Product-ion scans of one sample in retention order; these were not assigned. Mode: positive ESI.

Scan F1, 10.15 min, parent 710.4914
81.033 | 8%; 115.075 | 18%; 166.131 | 7%; 184.215 | 6%; 233.167 | 6%;
248.210 | 7%; 273.184 | 6%; 363.183 | 6%; 396.380 | 7%; 423.271 | 6%;
425.278 | 6%; 617.386 | 7%; 664.959 | 7%; 679.162 | 7%; 706.484 | 11%;
706.817 | 20%; 707.154 | 20%; 707.484 | 100%; 707.986 | 62%; 708.472 | 64%;
708.978 | 29%; 710.494 | 30%

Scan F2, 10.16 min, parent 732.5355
85.105 | 3%; 117.089 | 4%; 241.252 | 4%; 244.845 | 3%; 286.859 | 3%;
309.274 | 3%; 345.242 | 3%; 365.191 | 3%; 423.276 | 3%; 550.028 | 3%;
624.756 | 3%; 729.005 | 3%; 729.381 | 3%; 729.495 | 62%; 729.575 | 3%;
729.995 | 73%; 730.494 | 30%; 730.561 | 5%; 730.815 | 7%; 730.866 | 3%;
730.991 | 16%; 732.537 | 100%

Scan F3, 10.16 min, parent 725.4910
195.804 | 7%; 206.125 | 7%; 207.104 | 7%; 241.258 | 9%; 251.054 | 10%;
272.117 | 7%; 302.212 | 7%; 435.233 | 8%; 441.172 | 10%; 467.818 | 7%;
563.369 | 8%; 613.431 | 9%; 685.435 | 100%; 686.442 | 40%; 706.203 | 8%;
708.289 | 7%; 710.233 | 7%; 722.492 | 10%; 723.510 | 20%; 723.596 | 10%;
723.740 | 11%; 725.487 | 52%

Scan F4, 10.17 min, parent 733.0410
99.084 | 5%; 117.091 | 5%; 182.081 | 4%; 193.768 | 3%; 217.096 | 3%;
223.000 | 3%; 247.157 | 4%; 261.130 | 3%; 299.284 | 3%; 362.265 | 3%;
393.301 | 3%; 566.977 | 4%; 587.301 | 3%; 696.981 | 5%; 729.494 | 52%;
729.994 | 49%; 730.493 | 26%; 731.003 | 16%; 731.063 | 4%; 731.365 | 4%;
731.507 | 13%; 733.039 | 100%

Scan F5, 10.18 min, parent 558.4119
123.046 | 9%; 158.970 | 7%; 169.071 | 6%; 175.081 | 7%; 181.078 | 8%;
237.095 | 7%; 295.061 | 8%; 325.159 | 8%; 345.149 | 7%; 351.138 | 6%;
363.182 | 7%; 404.962 | 8%; 423.210 | 8%; 447.289 | 6%; 469.287 | 6%;
495.120 | 8%; 555.420 | 7%; 555.543 | 8%; 556.285 | 10%; 556.436 | 7%;
556.547 | 7%; 558.412 | 100%

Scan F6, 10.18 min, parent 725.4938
235.164 | 10%; 278.717 | 9%; 351.247 | 11%; 356.189 | 10%; 387.232 | 11%;
497.318 | 9%; 552.333 | 11%; 685.432 | 86%; 686.436 | 25%; 687.429 | 13%;
709.468 | 13%; 709.735 | 12%; 721.518 | 20%; 722.226 | 10%; 722.408 | 11%;
722.497 | 34%; 722.541 | 12%; 723.025 | 17%; 723.489 | 16%; 723.535 | 17%;
723.988 | 13%; 725.496 | 100%

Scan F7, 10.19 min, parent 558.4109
101.075 | 7%; 134.024 | 3%; 137.054 | 4%; 148.989 | 4%; 180.098 | 6%;
197.077 | 3%; 200.015 | 3%; 233.090 | 4%; 239.131 | 5%; 253.142 | 6%;
279.154 | 3%; 343.204 | 4%; 362.138 | 3%; 419.265 | 3%; 425.266 | 3%;
488.439 | 4%; 502.004 | 4%; 520.179 | 3%; 528.337 | 4%; 556.326 | 3%;
556.433 | 4%; 558.411 | 100%

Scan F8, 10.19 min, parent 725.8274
191.027 | 13%; 277.226 | 9%; 325.215 | 9%; 331.224 | 10%; 373.224 | 10%;
440.197 | 11%; 471.021 | 10%; 568.888 | 11%; 583.920 | 13%; 664.452 | 15%;
685.442 | 36%; 686.445 | 35%; 706.509 | 11%; 722.006 | 12%; 722.521 | 17%;
723.531 | 18%; 723.738 | 23%; 723.872 | 14%; 723.986 | 15%; 724.242 | 11%;
724.305 | 9%; 725.829 | 100%

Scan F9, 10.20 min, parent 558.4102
90.977 | 4%; 154.947 | 6%; 179.061 | 4%; 219.044 | 4%; 251.085 | 4%;
255.193 | 5%; 266.828 | 4%; 301.000 | 6%; 305.173 | 7%; 321.148 | 4%;
355.141 | 4%; 371.174 | 4%; 393.124 | 4%; 407.219 | 5%; 493.047 | 4%;
497.272 | 4%; 515.862 | 5%; 554.397 | 5%; 555.269 | 6%; 556.332 | 6%;
556.411 | 8%; 558.407 | 100%

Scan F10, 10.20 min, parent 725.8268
247.832 | 11%; 267.174 | 6%; 309.278 | 11%; 327.137 | 7%; 387.254 | 8%;
389.774 | 7%; 494.988 | 6%; 525.854 | 6%; 663.451 | 6%; 685.442 | 38%;
686.448 | 14%; 686.986 | 6%; 687.469 | 11%; 697.027 | 7%; 722.546 | 15%;
723.010 | 8%; 723.506 | 11%; 723.547 | 6%; 723.858 | 7%; 723.999 | 19%;
724.247 | 14%; 725.832 | 100%

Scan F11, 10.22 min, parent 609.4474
81.069 | 12%; 165.091 | 13%; 197.063 | 11%; 250.057 | 12%; 267.138 | 13%;
283.154 | 12%; 319.059 | 12%; 323.298 | 11%; 352.801 | 13%; 390.244 | 11%;
438.154 | 11%; 467.261 | 11%; 485.058 | 11%; 543.001 | 11%; 565.200 | 12%;
606.411 | 51%; 606.515 | 17%; 607.285 | 19%; 607.429 | 16%; 607.472 | 16%;
607.799 | 12%; 609.442 | 100%

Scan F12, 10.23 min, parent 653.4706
82.948 | 8%; 141.162 | 6%; 183.058 | 7%; 195.098 | 7%; 233.113 | 7%;
263.125 | 6%; 265.271 | 6%; 266.007 | 6%; 312.292 | 6%; 335.274 | 5%;
503.220 | 6%; 525.601 | 7%; 563.876 | 7%; 650.448 | 11%; 650.504 | 7%;
650.953 | 26%; 651.096 | 6%; 651.334 | 6%; 651.446 | 14%; 651.493 | 36%;
651.715 | 7%; 653.465 | 100%

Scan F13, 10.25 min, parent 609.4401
87.057 | 10%; 125.125 | 9%; 164.079 | 10%; 226.946 | 7%; 265.103 | 7%;
269.140 | 7%; 269.249 | 7%; 283.119 | 7%; 306.260 | 12%; 310.251 | 9%;
329.173 | 7%; 337.163 | 7%; 343.320 | 10%; 438.929 | 8%; 514.430 | 12%;
573.482 | 7%; 606.424 | 9%; 606.906 | 14%; 607.283 | 7%; 607.433 | 20%;
607.687 | 9%; 609.441 | 100%

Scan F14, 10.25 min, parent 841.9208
111.116 | 8%; 177.089 | 11%; 195.806 | 11%; 196.106 | 8%; 237.096 | 17%;
309.815 | 8%; 521.126 | 10%; 581.266 | 10%; 723.991 | 8%; 757.534 | 9%;
813.584 | 8%; 829.411 | 9%; 838.093 | 13%; 838.544 | 10%; 839.582 | 26%;
839.867 | 9%; 839.905 | 9%; 840.098 | 20%; 840.214 | 8%; 840.267 | 9%;
840.382 | 9%; 841.919 | 100%

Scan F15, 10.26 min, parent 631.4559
117.955 | 6%; 118.969 | 7%; 123.041 | 7%; 169.045 | 6%; 191.078 | 9%;
221.088 | 6%; 251.090 | 7%; 268.264 | 6%; 282.273 | 9%; 293.134 | 6%;
300.013 | 6%; 329.120 | 7%; 335.187 | 6%; 337.170 | 10%; 394.190 | 6%;
402.165 | 7%; 627.870 | 6%; 628.439 | 7%; 629.243 | 8%; 629.425 | 16%;
629.472 | 8%; 631.460 | 100%

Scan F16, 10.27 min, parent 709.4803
127.119 | 13%; 135.003 | 12%; 137.104 | 10%; 171.002 | 10%; 173.084 | 11%;
178.100 | 10%; 272.176 | 13%; 310.888 | 10%; 355.913 | 11%; 453.339 | 10%;
529.242 | 13%; 554.368 | 11%; 619.432 | 17%; 629.105 | 11%; 641.492 | 12%;
650.946 | 12%; 705.986 | 10%; 706.486 | 21%; 706.537 | 14%; 707.485 | 100%;
707.978 | 52%; 709.472 | 30%

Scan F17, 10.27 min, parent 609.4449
123.041 | 10%; 179.069 | 9%; 188.124 | 7%; 189.046 | 8%; 191.069 | 8%;
197.084 | 9%; 230.213 | 8%; 246.997 | 8%; 251.126 | 12%; 277.168 | 7%;
309.219 | 10%; 311.300 | 8%; 318.281 | 8%; 322.171 | 7%; 323.305 | 8%;
349.180 | 10%; 355.166 | 7%; 367.086 | 8%; 606.956 | 7%; 607.373 | 15%;
607.427 | 18%; 609.442 | 100%

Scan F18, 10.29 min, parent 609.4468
121.062 | 3%; 123.042 | 3%; 247.090 | 3%; 251.097 | 3%; 270.225 | 5%;
285.279 | 6%; 299.242 | 3%; 304.229 | 4%; 331.035 | 3%; 331.173 | 3%;
349.171 | 3%; 372.085 | 3%; 427.156 | 3%; 440.094 | 3%; 458.034 | 3%;
459.403 | 4%; 534.980 | 3%; 590.556 | 4%; 596.401 | 3%; 605.997 | 3%;
607.420 | 4%; 609.444 | 100%

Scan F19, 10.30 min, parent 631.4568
95.043 | 5%; 149.024 | 5%; 165.054 | 5%; 227.221 | 5%; 267.185 | 4%;
272.948 | 6%; 282.295 | 6%; 283.269 | 5%; 337.115 | 4%; 352.756 | 4%;
353.794 | 5%; 467.810 | 6%; 539.839 | 5%; 565.268 | 4%; 628.314 | 5%;
628.357 | 6%; 628.434 | 14%; 628.963 | 8%; 629.090 | 9%; 629.312 | 6%;
629.429 | 8%; 631.457 | 100%

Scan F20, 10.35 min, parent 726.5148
257.162 | 11%; 267.120 | 11%; 277.176 | 12%; 318.189 | 11%; 487.324 | 25%;
525.380 | 12%; 559.552 | 12%; 603.413 | 12%; 626.263 | 16%; 648.441 | 12%;
685.437 | 60%; 686.437 | 26%; 696.063 | 17%; 722.126 | 12%; 723.010 | 11%;
723.473 | 14%; 723.513 | 29%; 723.743 | 16%; 724.016 | 20%; 724.484 | 12%;
724.999 | 27%; 726.511 | 100%

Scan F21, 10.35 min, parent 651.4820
121.063 | 42%; 127.146 | 28%; 145.108 | 33%; 177.088 | 26%; 209.087 | 31%;
254.103 | 27%; 322.245 | 33%; 351.213 | 31%; 367.189 | 27%; 373.143 | 31%;
405.241 | 27%; 447.281 | 29%; 504.324 | 32%; 605.984 | 32%; 610.112 | 33%;
612.964 | 32%; 643.919 | 35%; 648.449 | 95%; 648.956 | 100%; 649.361 | 29%;
649.476 | 44%; 649.942 | 54%

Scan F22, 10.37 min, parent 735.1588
87.045 | 5%; 199.874 | 3%; 231.146 | 4%; 276.840 | 3%; 305.869 | 4%;
307.961 | 4%; 506.981 | 3%; 584.385 | 3%; 651.471 | 4%; 672.751 | 4%;
680.131 | 3%; 696.473 | 3%; 731.312 | 4%; 731.454 | 4%; 732.029 | 9%;
732.105 | 5%; 732.538 | 100%; 732.661 | 4%; 733.037 | 90%; 733.350 | 4%;
733.537 | 36%; 735.164 | 6%

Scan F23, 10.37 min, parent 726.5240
117.088 | 53%; 167.066 | 33%; 175.133 | 33%; 215.148 | 54%; 248.167 | 36%;
265.151 | 35%; 305.868 | 37%; 325.214 | 44%; 345.727 | 38%; 553.450 | 38%;
679.474 | 40%; 685.446 | 100%; 686.443 | 69%; 723.191 | 33%; 723.505 | 60%;
723.612 | 70%; 723.978 | 47%; 724.014 | 82%; 724.529 | 82%; 724.823 | 35%;
724.952 | 41%; 725.011 | 69%

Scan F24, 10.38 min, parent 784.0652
166.060 | 9%; 215.151 | 16%; 299.245 | 9%; 457.085 | 10%; 599.104 | 10%;
607.971 | 9%; 709.989 | 10%; 725.280 | 9%; 725.478 | 11%; 736.809 | 9%;
737.509 | 10%; 745.494 | 9%; 780.585 | 9%; 781.068 | 18%; 781.516 | 16%;
781.599 | 38%; 781.650 | 10%; 781.909 | 9%; 781.993 | 9%; 782.511 | 10%;
782.555 | 19%; 784.071 | 100%

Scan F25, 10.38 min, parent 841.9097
85.102 | 12%; 196.130 | 10%; 273.188 | 11%; 276.044 | 12%; 296.197 | 13%;
323.148 | 14%; 337.106 | 12%; 410.098 | 16%; 472.305 | 10%; 528.367 | 10%;
717.784 | 10%; 754.513 | 13%; 782.608 | 10%; 815.548 | 17%; 819.011 | 12%;
837.067 | 12%; 838.374 | 10%; 838.566 | 19%; 839.559 | 25%; 839.715 | 11%;
840.104 | 18%; 841.911 | 100%

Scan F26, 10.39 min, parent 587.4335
82.945 | 7%; 176.999 | 11%; 183.207 | 8%; 191.070 | 8%; 211.083 | 7%;
239.085 | 9%; 243.935 | 10%; 293.178 | 7%; 295.323 | 13%; 341.167 | 8%;
371.230 | 7%; 415.195 | 7%; 435.125 | 7%; 532.991 | 7%; 543.555 | 9%;
558.012 | 15%; 563.052 | 8%; 585.355 | 10%; 585.400 | 25%; 585.474 | 9%;
585.740 | 7%; 587.433 | 100%

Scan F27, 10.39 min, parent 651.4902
135.969 | 6%; 171.057 | 6%; 173.075 | 7%; 175.035 | 6%; 186.988 | 6%;
199.019 | 8%; 277.231 | 9%; 336.247 | 7%; 343.229 | 6%; 346.994 | 6%;
377.193 | 6%; 391.237 | 6%; 393.181 | 6%; 395.069 | 6%; 521.345 | 7%;
537.562 | 8%; 632.871 | 7%; 648.216 | 7%; 649.057 | 9%; 649.359 | 6%;
649.434 | 13%; 651.495 | 100%

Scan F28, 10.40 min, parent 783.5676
164.044 | 7%; 225.117 | 9%; 279.125 | 8%; 294.141 | 9%; 356.936 | 8%;
437.215 | 7%; 559.508 | 10%; 587.436 | 8%; 613.429 | 8%; 725.497 | 10%;
725.822 | 12%; 726.153 | 7%; 726.536 | 11%; 752.317 | 7%; 779.567 | 7%;
780.226 | 7%; 780.536 | 12%; 781.034 | 7%; 781.223 | 12%; 781.695 | 8%;
782.046 | 14%; 783.568 | 100%

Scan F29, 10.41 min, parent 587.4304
99.116 | 8%; 103.009 | 5%; 132.982 | 5%; 170.195 | 5%; 188.003 | 6%;
237.080 | 5%; 241.225 | 5%; 241.253 | 5%; 251.123 | 5%; 259.105 | 5%;
290.927 | 6%; 307.138 | 5%; 323.082 | 5%; 344.143 | 5%; 401.118 | 5%;
487.993 | 5%; 505.429 | 6%; 543.471 | 5%; 584.419 | 5%; 584.729 | 7%;
585.443 | 13%; 587.429 | 100%

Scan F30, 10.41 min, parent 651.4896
197.080 | 5%; 231.057 | 7%; 248.059 | 7%; 265.139 | 6%; 326.176 | 5%;
342.981 | 5%; 350.711 | 6%; 370.371 | 6%; 389.158 | 6%; 412.010 | 8%;
415.029 | 6%; 467.362 | 5%; 519.159 | 7%; 574.382 | 6%; 585.044 | 7%;
621.444 | 6%; 644.137 | 8%; 648.310 | 9%; 648.440 | 13%; 648.494 | 8%;
649.469 | 13%; 651.489 | 100%

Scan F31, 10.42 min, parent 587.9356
81.027 | 10%; 117.972 | 8%; 135.001 | 9%; 158.987 | 8%; 190.003 | 12%;
197.083 | 9%; 217.108 | 16%; 223.094 | 8%; 242.255 | 11%; 275.032 | 8%;
283.126 | 10%; 289.104 | 9%; 291.206 | 9%; 307.330 | 8%; 357.268 | 9%;
410.260 | 8%; 566.427 | 10%; 569.056 | 12%; 569.494 | 8%; 586.053 | 17%;
586.412 | 26%; 587.936 | 100%

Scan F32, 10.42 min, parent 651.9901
123.043 | 13%; 150.997 | 13%; 185.007 | 13%; 209.077 | 13%; 239.092 | 15%;
253.066 | 17%; 264.274 | 15%; 366.112 | 16%; 367.210 | 16%; 369.391 | 13%;
435.251 | 13%; 453.194 | 13%; 514.182 | 13%; 561.357 | 16%; 581.147 | 14%;
587.231 | 14%; 588.794 | 15%; 615.746 | 16%; 648.940 | 45%; 649.455 | 18%;
650.432 | 19%; 651.993 | 100%

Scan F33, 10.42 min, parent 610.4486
123.042 | 12%; 155.074 | 17%; 159.028 | 18%; 179.061 | 11%; 180.078 | 12%;
207.076 | 11%; 253.109 | 11%; 285.287 | 13%; 299.238 | 14%; 316.930 | 12%;
363.249 | 10%; 445.279 | 14%; 565.006 | 13%; 567.798 | 10%; 607.386 | 13%;
607.472 | 25%; 607.518 | 13%; 608.089 | 24%; 608.430 | 12%; 608.754 | 24%;
608.822 | 10%; 610.444 | 100%

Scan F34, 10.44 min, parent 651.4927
181.082 | 5%; 184.894 | 5%; 188.146 | 6%; 213.108 | 7%; 238.943 | 7%;
248.204 | 6%; 255.121 | 5%; 278.178 | 6%; 280.072 | 6%; 327.138 | 7%;
352.194 | 5%; 379.170 | 6%; 405.222 | 6%; 413.187 | 7%; 528.885 | 6%;
637.625 | 6%; 648.538 | 9%; 648.941 | 7%; 649.269 | 5%; 649.438 | 9%;
649.942 | 5%; 651.489 | 100%

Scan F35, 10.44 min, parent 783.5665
199.133 | 6%; 243.004 | 6%; 275.127 | 6%; 359.197 | 6%; 435.949 | 6%;
488.311 | 8%; 544.515 | 6%; 679.467 | 7%; 694.047 | 6%; 726.177 | 8%;
738.761 | 7%; 738.988 | 7%; 739.395 | 8%; 747.277 | 6%; 779.536 | 7%;
779.583 | 13%; 780.015 | 7%; 781.048 | 6%; 781.338 | 11%; 781.526 | 10%;
781.566 | 13%; 783.565 | 100%

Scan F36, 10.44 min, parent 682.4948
123.082 | 9%; 173.078 | 9%; 254.107 | 7%; 307.182 | 7%; 308.890 | 10%;
322.172 | 7%; 357.009 | 8%; 408.261 | 11%; 421.221 | 8%; 450.998 | 8%;
482.067 | 7%; 487.224 | 7%; 582.060 | 8%; 662.549 | 7%; 669.469 | 7%;
679.466 | 12%; 679.501 | 8%; 679.951 | 15%; 680.139 | 15%; 680.378 | 18%;
680.535 | 10%; 682.489 | 100%

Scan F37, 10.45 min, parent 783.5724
195.052 | 6%; 229.136 | 7%; 265.960 | 8%; 286.281 | 9%; 305.158 | 7%;
395.176 | 6%; 429.280 | 8%; 497.384 | 9%; 634.412 | 7%; 725.815 | 9%;
749.038 | 7%; 754.019 | 9%; 764.847 | 7%; 780.546 | 18%; 780.610 | 9%;
781.335 | 7%; 781.540 | 19%; 781.607 | 11%; 781.733 | 10%; 781.953 | 6%;
782.052 | 9%; 783.573 | 100%

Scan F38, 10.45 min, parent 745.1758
123.046 | 13%; 136.089 | 20%; 191.026 | 14%; 196.064 | 12%; 243.116 | 12%;
267.158 | 15%; 273.173 | 11%; 422.830 | 11%; 504.321 | 14%; 554.391 | 12%;
607.254 | 12%; 676.804 | 18%; 718.979 | 11%; 723.366 | 12%; 741.382 | 12%;
741.430 | 11%; 741.476 | 14%; 742.003 | 12%; 742.486 | 25%; 743.011 | 12%;
743.484 | 17%; 745.169 | 100%

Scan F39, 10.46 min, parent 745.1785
85.102 | 6%; 89.020 | 5%; 186.122 | 6%; 217.105 | 8%; 244.163 | 5%;
247.162 | 6%; 299.736 | 6%; 365.014 | 6%; 392.929 | 7%; 447.283 | 6%;
547.714 | 6%; 595.422 | 6%; 699.488 | 6%; 709.740 | 7%; 741.527 | 7%;
742.026 | 6%; 742.493 | 10%; 742.924 | 7%; 742.998 | 6%; 743.283 | 6%;
743.524 | 16%; 745.182 | 100%

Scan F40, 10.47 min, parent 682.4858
103.019 | 12%; 165.133 | 9%; 181.079 | 9%; 195.101 | 12%; 253.103 | 8%;
264.268 | 8%; 315.180 | 7%; 351.182 | 7%; 383.043 | 14%; 458.204 | 8%;
528.238 | 10%; 551.283 | 8%; 619.426 | 11%; 625.549 | 8%; 643.109 | 11%;
678.473 | 8%; 680.010 | 10%; 680.469 | 20%; 680.546 | 15%; 680.719 | 14%;
680.817 | 11%; 682.495 | 100%

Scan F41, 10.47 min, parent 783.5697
81.028 | 9%; 115.078 | 10%; 271.097 | 8%; 308.205 | 8%; 311.173 | 15%;
328.785 | 9%; 435.195 | 9%; 475.010 | 7%; 551.884 | 8%; 612.411 | 8%;
687.499 | 7%; 725.498 | 7%; 728.142 | 7%; 779.590 | 9%; 779.639 | 7%;
780.508 | 11%; 781.254 | 7%; 781.345 | 13%; 781.516 | 7%; 781.598 | 10%;
781.869 | 7%; 783.569 | 100%

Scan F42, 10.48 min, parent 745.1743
126.060 | 10%; 244.176 | 9%; 266.840 | 11%; 277.234 | 10%; 302.209 | 18%;
395.209 | 8%; 397.218 | 9%; 407.502 | 12%; 495.836 | 11%; 516.871 | 9%;
600.131 | 10%; 699.986 | 13%; 726.141 | 12%; 737.515 | 10%; 741.999 | 10%;
742.661 | 9%; 742.746 | 9%; 743.043 | 9%; 743.190 | 18%; 743.377 | 10%;
743.527 | 23%; 745.177 | 100%

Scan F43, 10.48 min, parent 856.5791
177.002 | 9%; 312.288 | 9%; 419.007 | 9%; 419.842 | 10%; 582.389 | 9%;
745.879 | 11%; 769.007 | 8%; 777.519 | 9%; 793.187 | 11%; 811.034 | 10%;
811.311 | 8%; 811.555 | 10%; 811.795 | 8%; 812.047 | 9%; 812.818 | 11%;
853.067 | 11%; 853.592 | 12%; 853.638 | 11%; 853.921 | 11%; 854.627 | 15%;
854.679 | 9%; 856.580 | 100%

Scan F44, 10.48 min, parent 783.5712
148.964 | 5%; 183.214 | 6%; 197.035 | 9%; 203.037 | 5%; 247.170 | 4%;
299.289 | 6%; 357.002 | 5%; 389.125 | 5%; 462.552 | 6%; 485.279 | 5%;
503.335 | 6%; 507.207 | 5%; 559.508 | 6%; 587.128 | 7%; 698.085 | 7%;
729.004 | 5%; 780.525 | 10%; 780.903 | 9%; 781.050 | 14%; 781.540 | 9%;
781.583 | 9%; 783.571 | 100%

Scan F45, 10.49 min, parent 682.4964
195.043 | 8%; 223.088 | 10%; 251.129 | 8%; 308.727 | 10%; 321.703 | 12%;
326.939 | 10%; 350.115 | 9%; 397.227 | 10%; 449.244 | 8%; 515.106 | 8%;
521.852 | 10%; 616.413 | 12%; 638.004 | 8%; 652.005 | 8%; 671.979 | 11%;
677.260 | 10%; 679.465 | 11%; 679.607 | 11%; 679.969 | 10%; 680.484 | 25%;
680.679 | 12%; 682.495 | 100%

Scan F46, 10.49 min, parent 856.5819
101.095 | 8%; 115.076 | 7%; 191.029 | 7%; 211.091 | 8%; 263.056 | 8%;
348.998 | 8%; 438.278 | 8%; 744.842 | 14%; 769.135 | 8%; 776.517 | 8%;
781.329 | 11%; 784.054 | 7%; 787.568 | 9%; 811.562 | 7%; 852.249 | 7%;
854.335 | 7%; 854.392 | 8%; 854.581 | 11%; 854.844 | 14%; 854.936 | 7%;
855.070 | 16%; 856.581 | 100%

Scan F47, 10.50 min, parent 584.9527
98.106 | 65%; 118.999 | 49%; 124.088 | 57%; 173.074 | 47%; 182.202 | 47%;
195.042 | 51%; 209.070 | 45%; 226.949 | 47%; 272.977 | 80%; 277.221 | 49%;
282.281 | 75%; 313.113 | 47%; 367.192 | 57%; 505.007 | 45%; 517.377 | 53%;
535.385 | 100%; 546.033 | 51%; 558.023 | 57%; 581.501 | 92%; 583.279 | 73%;
583.360 | 67%; 583.400 | 51%

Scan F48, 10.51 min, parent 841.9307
117.090 | 33%; 141.135 | 35%; 165.045 | 28%; 331.142 | 27%; 331.722 | 28%;
438.799 | 40%; 718.631 | 30%; 760.581 | 36%; 770.026 | 28%; 784.032 | 28%;
794.674 | 44%; 822.568 | 32%; 826.311 | 32%; 838.527 | 28%; 838.633 | 31%;
839.092 | 66%; 839.592 | 59%; 839.945 | 55%; 839.990 | 30%; 840.082 | 100%;
840.128 | 56%; 840.323 | 57%
